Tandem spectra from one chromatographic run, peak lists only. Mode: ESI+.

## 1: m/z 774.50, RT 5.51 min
MAJOR (> 20 %): 342.016, 431.093, 636.768, 758.220, 759.222, 760.231, 760.663, 761.206, 768.629. MINOR (≤ 20 %): 114.892, 341.018, 355.053, 429.081, 429.111, 503.105, 504.113, 505.093, 574.508, 692.924, 702.261, 717.858, 737.009, 752.908, 753.594, 754.362, 757.344, 759.141, 759.693, 760.686, 762.245, 762.563, 763.240, 764.668, 765.663, 766.364, 771.337.

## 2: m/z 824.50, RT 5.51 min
MAJOR (> 20 %): 602.913, 803.886, 810.644, 810.888, 811.154, 811.387, 820.903, 821.147, 821.398, 821.886. MINOR (≤ 20 %): 112.896, 307.039, 436.662, 562.906, 716.447, 793.052, 804.877, 808.369, 811.880, 816.298, 816.401, 816.638, 816.904, 820.197, 820.371, 821.629, 822.876.

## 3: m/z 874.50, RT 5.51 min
MAJOR (> 20 %): 667.153, 859.849, 860.382, 860.831, 861.860, 872.783. MINOR (≤ 20 %): 112.891, 114.889, 204.088, 244.791, 292.906, 306.736, 496.585, 538.579, 577.515, 608.526, 614.494, 638.597, 778.356, 802.710, 851.252, 852.290, 857.382, 864.941.

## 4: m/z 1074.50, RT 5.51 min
MAJOR (> 20 %): 112.894, 307.041, 443.036, 930.714, 934.664, 1002.426, 1022.137, 1028.165, 1031.156, 1037.187, 1043.724, 1051.993, 1052.534, 1053.496, 1064.881, 1065.524, 1066.453, 1066.933, 1068.488. MINOR (≤ 20 %): 114.891, 962.487, 989.479, 1004.417, 1058.310, 1060.838, 1069.781.

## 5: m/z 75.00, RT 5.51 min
MAJOR (> 20 %): 59.049. MINOR (≤ 20 %): 50.016, 53.001, 53.038, 55.054, 56.049, 58.031, 58.063, 58.871, 60.044, 60.078, 61.032, 65.038, 67.055, 69.044, 70.062, 72.042, 72.080, 73.064.

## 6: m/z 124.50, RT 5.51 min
MAJOR (> 20 %): 55.054, 58.065, 59.049, 118.086. MINOR (≤ 20 %): 56.049, 57.069, 59.073, 65.039, 70.065, 72.080, 73.064, 77.039, 81.070, 82.066, 83.048, 86.061, 86.096, 89.060, 91.056, 93.068, 97.065, 99.053, 100.076, 103.056, 106.063, 107.052, 108.080, 109.012, 109.072, 114.087, 115.040, 116.069, 119.088, 120.082, 121.029, 122.096.

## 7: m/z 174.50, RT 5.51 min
MAJOR (> 20 %): 55.054, 59.049, 72.079, 80.048, 89.059, 91.053, 103.046, 117.058, 120.080, 121.088, 132.078, 135.043, 136.042, 146.062, 149.021, 151.093, 153.065, 159.112, 160.075, 162.113, 163.040. MINOR (≤ 20 %): 56.050, 70.065, 77.038, 104.053, 113.107, 115.053, 116.058, 119.080, 130.069, 133.093, 142.070, 145.072, 157.091, 159.070, 171.112.

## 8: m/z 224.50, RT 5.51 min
MAJOR (> 20 %): 85.027, 91.053, 119.047, 129.065, 136.075, 146.057, 149.021, 159.064, 165.054, 175.094, 177.054, 192.063, 205.158, 211.105, 218.138, 219.173, 220.180, 222.111. MINOR (≤ 20 %): 70.064, 72.080, 93.069, 94.064, 118.082, 123.042, 142.084, 145.099, 149.058, 163.038, 177.104, 184.095, 203.085, 206.163, 207.172, 208.131, 212.105, 215.085.

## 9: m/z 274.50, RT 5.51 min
MAJOR (> 20 %): 136.062, 149.023. MINOR (≤ 20 %): 57.068, 120.081, 121.027, 121.094, 133.032, 137.046, 150.027, 151.062, 152.057, 166.071, 168.114, 175.115, 179.116, 193.091, 205.088, 212.107, 215.101, 223.110, 230.142, 251.114, 253.111, 257.106, 258.119, 259.133, 259.207, 261.098, 262.167, 263.101, 265.157, 266.179, 268.104, 269.117, 270.284, 271.190.

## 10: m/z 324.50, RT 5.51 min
MAJOR (> 20 %): 287.147, 305.144, 307.046, 319.142, 321.059, 321.136. MINOR (≤ 20 %): 136.076, 149.022, 157.088, 160.077, 177.104, 194.106, 195.105, 197.929, 220.095, 259.090, 267.178, 284.195, 293.126, 297.162, 301.139, 302.168, 303.088, 303.149, 305.084, 307.126, 308.050, 309.055, 309.234, 310.175, 311.107, 311.176, 316.138, 318.188, 320.155, 322.120.

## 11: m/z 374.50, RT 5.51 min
MAJOR (> 20 %): 149.024, 199.925, 266.999, 355.072, 356.067, 357.068, 365.135, 367.148, 371.103. MINOR (≤ 20 %): 73.046, 129.055, 147.069, 156.075, 161.085, 166.077, 173.038, 247.110, 250.967, 254.149, 268.005, 268.991, 281.052, 332.118, 341.095, 351.101, 351.927, 353.138, 354.140, 356.161, 357.261, 363.174, 364.166, 368.159, 370.106, 371.247, 372.102.

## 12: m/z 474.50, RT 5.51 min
MAJOR (> 20 %): 147.064, 207.032, 221.083, 281.052, 341.015, 342.015, 343.019, 369.123, 429.089, 430.086, 445.122, 446.116, 447.116, 458.275. MINOR (≤ 20 %): 73.046, 112.895, 149.048, 151.058, 208.031, 209.029, 222.082, 223.082, 266.125, 282.049, 295.107, 296.106, 306.099, 344.010, 370.122, 372.107, 431.080, 454.229, 462.143, 464.135, 470.299, 471.247.

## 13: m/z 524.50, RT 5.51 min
MAJOR (> 20 %): 147.063, 221.080, 281.049, 282.050, 415.033, 503.105, 519.139. MINOR (≤ 20 %): 149.042, 207.030, 222.081, 223.061, 223.091, 283.049, 295.102, 299.063, 305.140, 326.965, 341.016, 369.113, 417.034, 489.304, 504.106, 505.105, 505.132, 505.218, 506.330, 507.206, 509.275, 510.206, 511.164, 512.320, 513.200, 515.121, 518.270, 520.131, 521.132.

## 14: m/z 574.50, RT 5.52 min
MAJOR (> 20 %): 112.895, 147.068, 159.108, 207.027, 221.086, 222.090, 253.063, 269.168, 275.099, 281.051, 296.093, 305.089, 305.140, 307.049, 317.099, 321.061, 323.158, 329.026, 357.079, 369.135, 370.126, 405.068, 435.857, 534.186, 552.202, 552.275, 553.169, 556.281, 560.278, 561.283, 561.577, 566.195, 568.336, 569.341, 571.247, 571.297.

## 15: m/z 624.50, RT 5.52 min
MAJOR (> 20 %): 355.069, 356.075, 610.183, 611.189, 612.184. MINOR (≤ 20 %): 114.893, 147.063, 207.034, 221.084, 222.087, 223.078, 266.995, 268.997, 281.049, 295.095, 297.077, 323.162, 336.077, 341.018, 357.066, 400.985, 415.054, 489.065, 577.118, 593.159, 602.604, 604.290, 605.350, 606.251, 608.219, 609.239, 613.182, 614.173, 614.774, 615.177, 622.294.

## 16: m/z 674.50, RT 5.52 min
MAJOR (> 20 %): 221.083, 223.080, 241.994, 281.047, 341.013, 342.021, 355.068, 356.078, 357.062, 402.979, 429.083, 430.086, 432.089, 655.298, 656.798, 656.892, 657.320, 657.416, 661.373, 665.943, 666.570, 669.512, 670.301. MINOR (≤ 20 %): 112.895, 295.105, 320.719, 350.148, 370.133, 612.507, 619.625, 651.557, 657.156, 658.460, 659.112, 665.152, 665.737.

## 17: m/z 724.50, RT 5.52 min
MAJOR (> 20 %): 112.896, 226.031, 242.001, 249.109, 269.036, 359.067, 377.006, 429.081, 495.113, 552.860, 608.024, 608.508, 662.630, 678.200, 691.282, 702.728, 704.488, 705.370, 707.130, 707.351, 708.204, 711.621, 712.819, 716.179, 716.351, 716.595, 718.335, 722.345. MINOR (≤ 20 %): 114.892, 691.018, 705.137, 710.849, 720.103.

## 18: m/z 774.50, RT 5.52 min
MAJOR (> 20 %): 281.056, 504.102, 600.979, 751.708, 758.232, 758.397, 759.225, 760.221, 761.224, 763.229, 768.356, 772.292. MINOR (≤ 20 %): 114.895, 282.053, 285.005, 355.067, 371.099, 373.025, 444.681, 448.112, 505.118, 512.544, 570.983, 749.583, 751.048, 752.812, 754.409, 759.301, 762.085, 762.331, 764.356, 764.629, 765.348, 766.329, 767.044, 767.868.

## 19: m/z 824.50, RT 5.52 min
MAJOR (> 20 %): 803.880, 811.395, 821.882, 822.889. MINOR (≤ 20 %): 112.895, 355.077, 803.366, 804.908, 809.381, 810.642, 810.889, 811.145, 811.662, 813.505, 815.689, 816.380, 820.642, 820.904, 821.153, 821.403, 821.648, 822.617.

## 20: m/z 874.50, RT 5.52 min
MAJOR (> 20 %): 112.894, 744.465, 789.612, 817.228, 851.132, 853.400, 858.300, 859.844, 860.707, 861.364, 861.646, 862.585, 864.471, 872.550. MINOR (≤ 20 %): 225.014, 616.529, 777.098, 780.341, 818.358, 839.112, 848.658, 850.918, 851.375, 852.868, 856.807, 857.067, 857.320, 858.404, 859.264, 860.279, 862.811, 864.721, 867.580, 868.429, 869.778.

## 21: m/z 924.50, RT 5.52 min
MAJOR (> 20 %): 112.893, 704.871, 765.653, 800.682, 896.845, 897.099, 900.532, 903.259, 904.321, 905.000, 905.081, 905.251, 905.379, 905.617, 905.747, 906.051, 906.264, 907.215, 909.257, 910.251, 911.273, 911.384, 912.254, 913.329, 917.607, 917.782, 921.997. MINOR (≤ 20 %): 114.890, 355.071, 357.065, 686.430, 859.877, 904.605, 914.324, 915.067, 918.385.

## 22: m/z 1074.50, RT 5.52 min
MAJOR (> 20 %): 538.572, 911.482, 918.082, 1050.754, 1054.230, 1056.669, 1057.346, 1057.966, 1058.839, 1062.863, 1071.393, 1071.791, 1072.503, 1072.730, 1074.493. MINOR (≤ 20 %): 112.900, 114.892, 243.009, 1018.682, 1052.951, 1060.397, 1060.682, 1070.381.

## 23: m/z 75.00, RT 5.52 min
MAJOR (> 20 %): 59.050, 60.045, 69.044. MINOR (≤ 20 %): 51.023, 52.031, 53.003, 53.040, 55.056, 56.052, 56.964, 58.028, 61.035, 63.027, 65.040, 68.047, 70.064, 72.045, 72.080, 73.066, 73.083.

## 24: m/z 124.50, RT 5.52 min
MAJOR (> 20 %): 55.055, 58.066, 59.050, 65.040, 72.081, 73.066, 77.039, 86.096, 91.056, 103.055, 118.086, 120.081, 121.031, 122.097. MINOR (≤ 20 %): 51.024, 53.039, 59.073, 61.031, 69.070, 70.066, 78.034, 79.055, 80.050, 81.070, 83.087, 84.047, 86.067, 89.060, 93.062, 106.068, 108.080, 109.011, 111.082, 115.050, 121.094, 122.055.

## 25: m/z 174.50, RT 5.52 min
MAJOR (> 20 %): 103.053, 120.080. MINOR (≤ 20 %): 53.038, 55.053, 70.064, 72.080, 73.064, 77.038, 78.039, 79.053, 80.049, 89.059, 91.054, 92.050, 93.068, 104.054, 107.047, 115.052, 117.057, 118.063, 119.063, 121.025, 121.083, 131.049, 135.043, 136.039, 146.062, 149.023, 151.099, 153.065, 159.113, 160.075, 161.084, 162.111, 163.037, 166.085.

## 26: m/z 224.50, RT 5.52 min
MAJOR (> 20 %): 69.069, 70.064, 77.038, 85.029, 91.054, 118.063, 119.049, 120.043, 132.044, 136.077, 142.083, 145.100, 146.062, 149.024, 165.053, 179.088, 192.067, 205.158, 206.164, 211.109, 218.143, 219.175, 220.182. MINOR (≤ 20 %): 93.069, 111.116, 117.064, 121.027, 123.044, 128.056, 129.071, 159.065, 174.052, 177.054, 177.128, 184.099, 222.119.

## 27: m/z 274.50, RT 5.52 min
MAJOR (> 20 %): 149.023. MINOR (≤ 20 %): 57.068, 85.026, 120.080, 121.027, 121.085, 136.062, 137.046, 150.025, 151.061, 152.059, 159.030, 161.100, 166.074, 168.112, 175.106, 179.117, 180.101, 193.087, 198.090, 205.087, 210.050, 212.106, 251.124, 252.154, 253.118, 255.182, 257.098, 258.127, 259.205, 261.093, 262.164, 263.168, 265.162, 268.111, 270.281.

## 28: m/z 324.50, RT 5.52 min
MAJOR (> 20 %): 301.141, 305.140, 307.045, 319.139, 321.064, 321.116. MINOR (≤ 20 %): 110.071, 120.082, 136.076, 160.074, 166.090, 173.047, 173.085, 181.089, 194.107, 197.928, 210.051, 220.091, 223.116, 226.025, 247.112, 259.083, 267.169, 293.116, 297.160, 302.216, 303.149, 306.149, 311.130, 313.098, 314.175, 316.141, 317.123, 318.122, 320.143, 322.188.

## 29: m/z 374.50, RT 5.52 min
MAJOR (> 20 %): 73.045, 149.023, 266.997, 267.999, 355.068, 356.069, 357.071, 365.134, 367.150, 371.103. MINOR (≤ 20 %): 160.074, 167.034, 177.102, 199.927, 210.050, 226.028, 229.099, 230.081, 247.101, 251.049, 268.996, 281.055, 301.137, 313.054, 333.158, 351.109, 351.164, 351.930, 352.122, 352.193, 353.120, 356.182, 360.141, 363.142, 368.167, 372.102.

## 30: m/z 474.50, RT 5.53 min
MAJOR (> 20 %): 147.065, 207.032, 221.081, 295.104, 341.018, 342.017, 343.016, 369.122, 429.086, 430.089, 431.082, 445.117, 446.121, 447.116. MINOR (≤ 20 %): 73.048, 209.029, 222.083, 225.044, 226.026, 281.054, 283.100, 297.089, 344.009, 359.022, 370.123, 371.117, 448.117, 455.173, 458.270, 459.177, 459.259, 460.175, 462.145, 463.149, 464.154, 466.204.

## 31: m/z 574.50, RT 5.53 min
MAJOR (> 20 %): 147.064, 173.020, 207.032, 221.086, 222.083, 226.023, 239.095, 241.996, 268.992, 295.103, 297.088, 305.150, 310.172, 313.067, 355.084, 357.904, 369.124, 371.110, 533.090, 534.198, 536.185, 551.203, 551.242, 551.751, 552.217, 552.295, 553.315, 554.184, 554.741, 555.283, 560.270, 566.161, 567.130, 567.264, 569.766, 570.235.

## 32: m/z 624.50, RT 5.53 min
MAJOR (> 20 %): 355.068, 610.185, 611.185, 612.183. MINOR (≤ 20 %): 112.897, 207.036, 210.049, 221.082, 222.081, 241.999, 266.999, 268.009, 281.052, 346.080, 356.067, 357.071, 371.106, 401.984, 579.122, 600.851, 601.177, 602.549, 602.788, 603.908, 605.303, 606.869, 609.232, 611.027, 613.184, 614.182, 614.295, 615.212, 615.286, 615.401, 616.179, 617.202.

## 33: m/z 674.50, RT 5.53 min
MAJOR (> 20 %): 221.080, 226.019, 241.999, 281.048, 286.013, 341.029, 355.062, 356.061, 428.944, 429.093, 430.080, 435.987, 535.774, 651.143, 655.271, 655.763, 656.943, 657.122, 659.295, 661.301, 662.184, 662.272, 663.296, 664.231, 665.139, 665.571, 666.273, 667.083, 667.300. MINOR (≤ 20 %): 388.094.

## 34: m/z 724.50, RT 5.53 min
MAJOR (> 20 %): 112.895, 204.086, 226.023, 241.995, 251.999, 282.053, 318.091, 323.153, 444.797, 506.907, 584.210, 592.740, 649.799, 685.062, 701.615, 702.893, 706.135, 708.682, 710.006, 710.292, 710.363, 711.350, 716.086, 716.346, 716.841, 717.378, 719.164, 720.047, 720.445, 722.326.

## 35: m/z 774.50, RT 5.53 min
MAJOR (> 20 %): 241.998, 758.218, 759.221, 760.230, 762.247. MINOR (≤ 20 %): 112.894, 114.890, 210.049, 221.094, 243.994, 248.871, 281.058, 341.019, 355.078, 417.876, 503.106, 505.084, 507.095, 555.203, 574.895, 591.469, 602.928, 739.995, 748.942, 758.328, 759.250, 760.749, 761.602, 762.199, 763.174, 765.333, 765.430, 765.798, 767.820, 769.428, 770.007.

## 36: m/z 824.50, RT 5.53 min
MAJOR (> 20 %): 241.998, 602.916, 803.352, 803.871, 804.349, 810.632, 810.889, 811.134, 811.413, 820.891, 821.143, 821.391, 821.650, 821.878. MINOR (≤ 20 %): 112.898, 223.117, 355.070, 429.085, 652.963, 803.030, 804.026, 804.872, 808.307, 808.438, 811.641, 811.695, 817.708, 818.688, 819.955, 822.136, 822.907.

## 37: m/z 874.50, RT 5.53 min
MAJOR (> 20 %): 241.993, 859.847, 861.895. MINOR (≤ 20 %): 112.895, 114.891, 129.102, 197.070, 215.141, 226.025, 422.670, 543.239, 609.735, 735.071, 797.178, 802.118, 851.730, 854.387, 858.896, 862.293, 865.780, 866.811.

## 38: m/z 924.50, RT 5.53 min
MAJOR (> 20 %): 112.896, 226.024, 241.991, 284.999, 603.922, 697.967, 843.896, 901.003, 901.436, 901.764, 903.302, 903.914, 904.366, 905.074, 905.401, 905.443, 905.995, 906.072, 906.248, 906.412, 907.075, 907.437, 909.278, 910.294, 913.098, 913.753, 914.551, 914.884, 915.867, 917.205, 917.316, 917.641, 917.887, 919.070, 921.084, 922.023.

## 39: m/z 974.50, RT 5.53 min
MAJOR (> 20 %): 112.895, 114.894, 307.043, 821.893, 868.758, 910.754, 937.724, 951.766, 951.867, 952.215, 954.221, 954.465, 954.782, 955.123, 955.451, 955.779, 958.855, 959.813, 962.425, 962.783, 963.146, 965.106, 965.885, 966.334, 967.114, 967.427, 968.137, 968.470, 968.767, 968.825, 969.054, 969.172, 969.445, 969.770, 970.683, 972.688.

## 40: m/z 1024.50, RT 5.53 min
MAJOR (> 20 %): 112.896, 242.001, 285.005, 920.664, 974.901, 985.361, 1002.019, 1003.670, 1004.113, 1005.236, 1006.544, 1006.699, 1007.602, 1008.203, 1008.943, 1009.423, 1011.594, 1013.024, 1013.906, 1015.800, 1016.804, 1016.862, 1017.705, 1020.387, 1021.059, 1022.515. MINOR (≤ 20 %): 114.894, 226.030, 243.993, 366.138, 952.655, 1010.729, 1014.801.

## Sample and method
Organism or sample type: Homo sapiens
Instrument: TripleTOF 5600+
Method: SWATH positive mode
Clinical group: NASH with hepatocellular carcinoma
Material: serum
Dataset: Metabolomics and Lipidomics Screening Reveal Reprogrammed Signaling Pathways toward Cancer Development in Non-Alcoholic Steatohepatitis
